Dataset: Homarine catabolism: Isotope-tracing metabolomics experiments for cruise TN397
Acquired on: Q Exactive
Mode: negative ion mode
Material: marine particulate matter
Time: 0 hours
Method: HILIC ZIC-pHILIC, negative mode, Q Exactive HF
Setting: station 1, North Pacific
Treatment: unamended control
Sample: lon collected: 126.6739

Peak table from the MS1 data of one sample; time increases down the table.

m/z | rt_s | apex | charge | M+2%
109.941 | 1119 | 5.3e4 | - | -
92.013 | 1119 | 5.2e4 | - | -
200.057 | 1121 | 7.8e4 | - | -
123.030 | 1121 | 5.7e4 | - | -
116.928 | 1122 | 3.5e5 | - | -
61.115 | 1123 | 2.7e5 | - | -
228.089 | 1123 | 1.0e5 | - | -
112.051 | 1123 | 6.2e4 | - | -
207.089 | 1123 | 5.9e4 | - | -
131.043 | 1123 | 4.3e4 | - | -
107.037 | 1124 | 1.0e5 | - | -
84.044 | 1124 | 7.3e4 | - | -
108.044 | 1124 | 6.8e4 | - | -
121.051 | 1125 | 5.3e5 | - | -
159.067 | 1125 | 4.0e5 | - | -
144.056 | 1125 | 1.9e5 | - | -
108.056 | 1125 | 1.5e5 | - | -
122.071 | 1125 | 7.5e4 | - | -
80.024 | 1125 | 7.0e4 | - | -
172.070 | 1125 | 5.3e4 | - | -
164.065 | 1125 | 5.3e4 | - | -
107.024 | 1126 | 4.9e5 | - | -
96.056 | 1126 | 2.1e5 | - | -
169.051 | 1126 | 9.1e4 | - | -
243.100 | 1126 | 7.2e4 | - | -
172.051 | 1126 | 6.5e4 | - | -
215.068 | 1126 | 5.1e4 | - | -
215.010 | 1127 | 4.3e4 | - | -
101.023 | 1128 | 1.5e5 | - | -
61.037 | 1128 | 7.5e4 | - | -
229.084 | 1128 | 4.7e4 | - | -
240.896 | 1129 | 5.3e4 | - | -
278.872 | 1130 | 4.9e4 | - | -
93.000 | 1130 | 4.4e4 | - | -
158.925 | 1131 | 4.2e5 | - | -
61.002 | 1131 | 1.7e5 | - | -
116.034 | 1131 | 7.0e4 | - | -
294.850 | 1131 | 4.7e4 | - | -
124.059 | 1131 | 4.7e4 | - | -
78.958 | 1132 | 1.3e5 | - | -
